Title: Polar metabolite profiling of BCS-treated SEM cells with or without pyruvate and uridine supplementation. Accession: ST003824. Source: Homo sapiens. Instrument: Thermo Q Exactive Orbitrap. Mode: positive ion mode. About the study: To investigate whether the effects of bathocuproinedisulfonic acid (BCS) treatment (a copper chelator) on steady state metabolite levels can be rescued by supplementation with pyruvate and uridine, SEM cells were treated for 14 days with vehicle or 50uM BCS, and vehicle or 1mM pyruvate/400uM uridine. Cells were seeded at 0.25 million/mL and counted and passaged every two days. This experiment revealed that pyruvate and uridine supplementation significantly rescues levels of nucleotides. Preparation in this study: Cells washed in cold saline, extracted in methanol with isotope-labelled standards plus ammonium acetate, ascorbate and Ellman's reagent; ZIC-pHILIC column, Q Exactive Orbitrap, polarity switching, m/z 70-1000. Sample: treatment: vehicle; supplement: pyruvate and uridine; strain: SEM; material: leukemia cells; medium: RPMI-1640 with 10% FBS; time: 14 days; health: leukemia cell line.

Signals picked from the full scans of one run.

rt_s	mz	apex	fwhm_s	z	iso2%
510	143.081	6.8e4	18	-	-
510	174.087	6.5e4	8	-	-
510	222.112	5.8e4	33	-	-
510	291.068	5.7e4	15	-	-
510	236.149	5.5e4	15	-	-
510	146.117	4.7e4	14	-	-
510	153.065	4.4e4	15	-	-
510	137.071	4.3e4	8	-	-
511	666.128	2.2e5	11	1	-
511	275.134	5.0e4	12	-	-
511	261.120	4.3e4	11	-	-
511	213.048	4.0e4	11	-	-
513	141.999	6.3e5	14	-	-
513	247.139	3.0e5	14	-	-
513	314.083	1.9e5	9	-	-
513	123.988	1.6e5	12	-	-
513	322.105	1.4e5	12	-	-
513	143.995	5.6e4	9	-	-
513	347.056	4.2e4	9	-	-
513	307.025	4.1e4	11	-	-
514	565.995	1.2e5	12	1	-
514	346.122	6.0e4	9	-	-
514	189.123	4.3e4	8	-	-
516	581.990	1.2e5	15	-	-
516	285.082	5.8e4	11	-	-
517	219.097	2.7e5	15	-	-
517	311.107	2.7e5	11	-	-
517	327.102	1.6e5	11	-	-
517	191.102	1.3e5	11	-	-
517	205.118	1.3e5	11	-	-
517	225.048	1.2e5	9	-	-
517	187.107	1.1e5	11	-	-
517	185.963	1.1e5	14	-	-
517	319.062	1.0e5	26	-	-
517	236.997	4.3e4	9	-	-
517	158.117	4.3e4	18	-	-
517	323.054	3.9e4	8	-	-
519	332.093	1.4e5	12	-	-
519	316.117	1.2e5	12	-	-
519	329.117	9.8e4	9	-	-
519	120.060	9.8e4	6	-	-
519	367.091	9.3e4	32	-	-
519	167.081	7.0e4	36	-	-
519	332.112	6.8e4	6	-	-
519	581.006	5.8e4	11	-	-
519	293.195	4.2e4	20	-	-
520	124.072	2.2e5	9	-	-
520	88.112	1.7e5	15	-	-
520	292.101	1.5e5	14	-	-
520	164.066	1.0e5	29	-	-
520	454.035	9.5e4	24	-	-
520	174.997	8.8e4	14	-	-
520	358.195	6.4e4	6	-	-
520	529.131	5.6e4	11	-	-
520	252.143	4.6e4	20	-	-
522	310.112	2.5e5	12	-	-
522	274.091	1.4e5	18	-	-
522	255.008	1.0e5	21	-	-
522	401.212	7.7e4	26	-	-
522	245.076	4.5e4	12	-	-
522	309.039	4.3e4	15	-	-
523	196.063	2.0e5	14	-	-
523	582.986	1.7e5	15	-	-
523	156.082	7.1e4	9	-	-
523	156.071	5.9e4	9	-	-
523	293.010	5.7e4	7	-	-
523	159.112	4.4e4	24	-	-
523	179.037	4.3e4	6	-	-
525	196.073	1.7e5	27	-	-
525	123.040	1.5e5	29	-	-
525	157.073	1.5e5	18	-	-
525	132.104	1.0e5	15	-	-
525	322.122	8.2e4	12	-	-
525	256.175	7.4e4	36	-	-
525	190.049	6.3e4	30	-	-
525	97.991	5.6e4	20	-	-
525	211.018	5.4e4	12	-	-
525	178.107	5.3e4	17	-	-
525	377.164	4.3e4	26	-	-
526	117.075	1.3e5	12	-	-
526	187.069	8.3e4	12	-	-
526	143.154	7.9e4	29	-	-
526	328.112	7.0e4	9	-	-
526	237.169	7.0e4	29	-	-
526	250.999	6.4e4	24	-	-
526	178.058	5.8e4	6	-	-
526	125.107	5.3e4	14	-	-
526	138.091	5.1e4	40	-	-
526	152.070	3.9e4	17	-	-
528	164.091	5.3e5	21	1	-
528	358.070	1.5e5	13	-	-
528	343.151	1.5e5	13	-	-
528	177.159	1.2e5	70	-	-
528	256.092	1.1e5	22	-	-
528	541.131	1.0e5	9	-	-
528	323.107	7.6e4	18	-	-
528	158.165	7.1e4	30	-	-
528	87.104	6.1e4	20	-	-
528	117.082	5.7e4	15	-	-
528	384.293	5.5e4	16	-	-
528	436.339	5.4e4	29	-	-
528	317.180	5.0e4	9	-	-
528	794.504	4.6e4	9	-	-
528	228.231	4.5e4	27	-	-
528	186.148	4.5e4	26	-	-
528	177.054	4.0e4	27	-	-
528	196.126	3.9e4	26	-	-
529	133.062	3.5e5	15	-	-
529	176.091	2.5e5	10	-	-
529	371.040	1.7e5	12	-	-
529	349.102	9.0e4	12	-	-
529	370.195	7.0e4	12	-	-
529	332.146	6.7e4	12	-	-
529	175.089	6.1e4	36	-	-
529	79.021	6.0e4	32	-	-
529	116.107	5.3e4	26	-	-
529	233.174	5.2e4	23	-	-
529	89.071	5.0e4	17	-	-
531	128.143	3.8e5	72	-	-
531	132.081	1.8e5	9	-	-
531	124.999	1.6e5	10	-	-
531	73.065	7.9e4	39	-	-
531	132.048	7.7e4	7	-	-
531	312.113	6.6e4	18	-	-
531	80.049	6.5e4	13	-	-
531	81.044	5.9e4	29	-	-
531	457.301	5.6e4	9	-	-
531	276.194	4.4e4	21	-	-
531	159.157	4.1e4	12	-	-
532	280.091	5.5e5	9	-	-
532	132.061	4.5e5	9	-	-
532	392.061	2.2e5	18	-	-
532	135.095	2.1e5	12	-	-
532	362.081	1.7e5	6	-	-
532	375.196	1.4e5	15	-	-
532	132.107	9.8e4	12	-	-
532	86.096	8.4e4	6	-	-
532	132.051	6.2e4	10	-	-
532	169.122	4.9e4	27	-	-
532	207.123	4.4e4	12	-	-
532	235.169	4.0e4	9	-	-
534	284.105	2.0e5	7	-	-
534	482.093	1.7e5	4	-	-
534	120.044	1.1e5	9	-	-
534	374.050	9.4e4	21	-	-
534	481.108	9.3e4	6	-	-
534	647.453	8.5e4	23	-	-
534	95.101	8.5e4	16	-	-
534	176.080	8.1e4	7	-	-
534	218.110	7.6e4	33	-	-
534	141.138	6.6e4	26	-	-
534	208.169	4.6e4	27	-	-
535	281.097	5.0e5	10	-	-
535	427.097	4.0e5	21	1	-
535	175.072	3.2e5	10	-	-
535	294.108	2.7e5	10	-	-
535	251.123	2.6e5	13	-	-
535	98.983	1.9e5	10	-	-
535	290.133	1.7e5	10	-	-
535	190.199	1.5e5	22	-	-
535	168.123	9.1e4	43	-	-
535	461.356	8.6e4	33	-	-
535	249.184	7.2e4	16	-	-
535	431.056	6.8e4	35	-	-
537	184.073	5.2e5	12	-	-
537	409.087	4.2e5	19	1	-
537	259.107	4.1e5	10	-	-
537	297.091	2.7e5	6	-	-
537	159.051	2.3e5	4	-	-
537	415.026	2.1e5	12	-	-
537	71.073	1.6e5	9	-	-
537	86.096	1.5e5	7	-	-
537	144.029	1.4e5	18	-	-
537	426.101	1.3e5	13	-	-
537	391.077	1.2e5	10	-	-
537	290.267	1.1e5	7	-	-
537	213.159	1.1e5	12	-	-
537	309.128	1.1e5	13	-	-
537	71.072	7.1e4	9	-	-
537	191.127	6.9e4	38	-	-
538	230.026	6.0e5	10	-	-
538	249.107	5.8e5	34	-	-
538	231.097	5.3e5	15	-	-
538	416.057	5.2e5	9	-	-
538	214.032	3.9e5	9	-	-
538	173.055	3.5e5	18	-	-
538	297.056	2.7e5	7	-	-
538	415.061	2.4e5	19	-	-
538	84.043	2.1e5	12	-	-
538	230.078	1.8e5	7	-	-
538	518.060	1.8e5	7	-	-
538	248.016	1.7e5	6	-	-
538	270.053	1.5e5	15	-	-
538	408.091	1.4e5	18	-	-
538	233.026	1.3e5	13	-	-
538	207.047	1.3e5	19	-	-
538	145.060	8.7e4	10	-	-
540	148.003	5.9e5	18	-	-
540	278.086	5.7e5	18	-	-
540	204.043	5.6e5	21	-	-
540	190.034	5.0e5	15	-	-
540	666.127	4.9e5	12	1	-
540	399.031	3.9e5	18	-	-
540	266.086	2.8e5	16	-	-
540	310.038	2.2e5	15	-	-
540	376.065	2.1e5	21	-	-
540	155.045	1.9e5	13	-	-
540	101.016	1.8e5	15	-	-
540	89.034	1.8e5	15	-	-
540	305.057	1.4e5	15	-	-
540	263.075	1.4e5	10	-	-
540	316.058	1.2e5	16	-	-
540	182.026	1.2e5	15	-	-
540	189.050	1.1e5	12	-	-
540	164.055	1.1e5	18	-	-
540	525.042	1.1e5	6	-	-
540	335.013	1.0e5	6	-	-
540	430.106	1.0e5	9	-	-
540	401.008	9.3e4	16	-	-
540	314.107	8.8e4	12	-	-
540	83.270	7.5e4	15	-	-
540	735.098	7.3e4	6	-	-
541	345.054	5.7e5	10	-	-
541	156.029	5.6e5	15	-	-
541	131.053	5.3e5	4	-	-
541	225.071	4.4e5	16	-	-
541	773.067	4.1e5	10	-	-
541	523.046	3.9e5	10	-	-
541	144.040	3.9e5	7	-	-
541	398.031	3.5e5	12	-	-
541	626.074	3.3e5	9	-	-
541	168.011	2.5e5	19	-	-
541	376.049	2.4e5	10	-	-
541	333.568	2.2e5	9	-	-
541	127.021	2.2e5	9	-	-
541	387.034	2.0e5	7	-	-
541	258.054	1.9e5	15	-	-
541	108.011	1.9e5	16	-	-
541	377.050	1.6e5	19	-	-
541	775.064	1.4e5	7	-	-
541	377.986	1.2e5	7	-	-
541	292.971	1.0e5	31	-	-
541	132.029	1.0e5	7	-	-
541	293.040	9.4e4	13	-	-
541	419.108	8.9e4	10	-	-
541	155.014	8.4e4	13	-	-
541	201.050	7.8e4	9	-	-
541	537.165	5.3e4	34	-	-
543	338.340	6.0e5	16	1	-
543	501.065	5.7e5	9	1	-
543	111.007	5.4e5	15	-	-
543	167.048	3.3e5	12	-	-
543	128.034	2.4e5	19	-	-
543	218.065	2.4e5	12	-	-
543	214.995	1.9e5	25	-	-
543	215.066	1.8e5	18	-	-
543	405.207	1.8e5	13	-	-
543	96.016	1.8e5	19	-	-
543	253.032	1.8e5	10	-	-
543	195.052	1.6e5	9	-	-
543	273.018	1.5e5	13	-	-
543	449.035	1.3e5	12	-	-
543	341.041	1.1e5	13	-	-
543	219.061	8.9e4	10	-	-
543	167.033	5.6e4	13	-	-
544	144.982	5.7e5	53	-	-
544	85.028	5.5e5	16	-	-
544	146.044	5.5e5	15	-	-
544	101.070	4.7e5	9	-	-
544	351.054	2.8e5	19	-	-
544	72.080	2.7e5	7	-	-
544	736.094	2.6e5	9	-	-
544	375.051	2.3e5	29	-	-
544	240.047	1.5e5	28	-	-
544	284.096	1.5e5	10	-	-
544	861.104	1.2e5	9	-	-
544	158.044	1.2e5	13	-	-
544	296.096	1.0e5	13	-	-
544	502.030	1.0e5	9	-	-
544	175.005	9.0e4	10	-	-
544	374.008	7.7e4	7	-	-
546	414.057	4.8e5	16	-	-
546	206.065	4.5e5	13	-	-
546	130.042	4.0e5	19	-	-
546	395.024	3.1e5	22	-	-
546	611.080	2.6e5	13	-	-
546	97.028	2.4e5	22	-	-
546	389.010	2.1e5	16	-	-
546	485.073	2.0e5	16	-	-
546	176.055	1.9e5	21	-	-
546	362.019	1.4e5	15	-	-
546	568.055	1.4e5	10	-	-
546	306.080	1.2e5	18	-	-
546	333.111	8.1e4	7	-	-
547	203.066	3.7e5	15	-	-
547	393.080	3.6e5	22	-	-
547	293.097	3.5e5	16	-	-
547	92.016	3.4e5	10	-	-
547	386.090	3.4e5	15	-	-
547	324.090	2.8e5	7	-	-
547	322.075	2.4e5	21	-	-
547	391.045	2.4e5	16	-	-
547	115.039	2.1e5	15	-	-
547	146.980	2.0e5	26	-	-
547	257.076	1.8e5	15	-	-
547	112.022	1.8e5	12	-	-
547	365.080	1.7e5	15	-	-
547	476.067	1.6e5	9	-	-
547	411.103	1.4e5	15	-	-
547	552.100	1.4e5	18	-	-
547	367.096	1.3e5	9	-	-
547	289.054	1.0e5	7	-	-
547	258.519	1.0e5	16	-	-
547	274.103	9.9e4	15	-	-
547	383.091	9.8e4	7	-	-
547	437.090	9.5e4	7	-	-
547	366.064	9.1e4	15	-	-
547	170.045	8.2e4	6	-	-
547	268.102	8.0e4	18	-	-
547	160.060	7.4e4	12	-	-
548	208.045	3.3e5	16	-	-
548	412.087	3.1e5	7	-	-
548	418.959	2.6e5	10	-	-
548	171.054	1.7e5	13	-	-
548	374.128	1.6e5	7	-	-
548	459.068	1.4e5	9	-	-
548	132.101	1.3e5	19	-	-
548	415.006	1.1e5	19	-	-
548	245.112	1.1e5	13	-	-
548	233.112	1.1e5	15	-	-
550	146.092	5.8e5	12	-	-
550	272.042	2.3e5	19	-	-
550	248.034	2.3e5	9	-	-
550	593.038	1.4e5	22	-	-
550	566.056	1.1e5	16	-	-
551	435.017	4.4e5	28	-	-
551	232.081	4.2e5	13	-	-
551	430.062	4.1e5	24	-	-
551	413.036	4.0e5	19	-	-
551	368.046	2.0e5	15	-	-
551	570.072	1.7e5	21	-	-
553	220.081	2.5e5	12	-	-
553	130.065	2.0e5	12	-	-
553	377.027	1.9e5	26	-	-
553	112.039	1.8e5	28	-	-
553	276.039	1.8e5	13	-	-
553	127.050	8.9e4	29	-	-
553	346.534	8.2e4	15	-	-
554	233.076	6.4e5	26	-	-
554	551.072	5.3e5	21	1	-
554	258.071	5.2e5	10	-	-
554	743.084	5.0e5	22	1	-
554	507.124	2.2e5	12	-	-
554	588.083	2.0e5	22	-	-
554	376.053	7.8e4	18	-	-
556	284.027	5.6e5	18	-	-
556	178.122	2.3e5	10	-	-
556	80.049	2.0e5	10	-	-
556	75.031	1.8e5	12	-	-
556	154.049	1.5e5	24	-	-
556	431.559	1.3e5	9	-	-
556	120.055	1.2e5	109	-	-
556	218.995	1.2e5	26	-	-
556	152.128	8.7e4	21	-	-
557	409.075	5.1e5	18	-	-
557	90.091	3.6e5	34	-	-
557	372.042	3.2e5	15	-	-
557	85.052	3.0e5	13	-	-
557	864.118	2.9e5	9	-	-
557	83.060	2.7e5	127	-	-
557	376.039	1.9e5	22	-	-
557	847.124	1.8e5	10	-	-
557	610.178	1.5e5	10	-	-
557	193.143	1.1e5	39	-	-
557	152.016	9.2e4	18	-	-
557	277.999	7.3e4	10	-	-
559	123.055	5.7e5	12	-	-
559	848.123	5.6e5	12	1	-
559	102.127	4.4e5	13	-	-
559	130.089	4.2e5	10	-	-
559	216.062	3.7e5	10	-	-
559	73.789	3.1e5	10	-	-
559	364.054	2.3e5	18	-	-
559	130.059	1.9e5	7	-	-
559	536.164	1.4e5	144	-	-
559	73.028	8.8e4	16	-	-
560	391.016	3.0e5	31	-	-
560	415.026	2.9e5	18	-	-
560	190.118	1.7e5	12	-	-
560	235.633	1.5e5	9	-	-
560	553.994	1.5e5	10	-	-
560	738.128	1.4e5	28	-	-
560	313.010	1.0e5	7	-	-
562	155.042	5.7e5	9	-	-
562	157.060	3.4e5	10	-	-
562	301.113	3.2e5	9	-	-
562	567.049	3.0e5	32	-	-
562	416.064	2.7e5	24	-	-
562	70.028	1.9e5	9	-	-
562	686.089	1.9e5	6	-	-
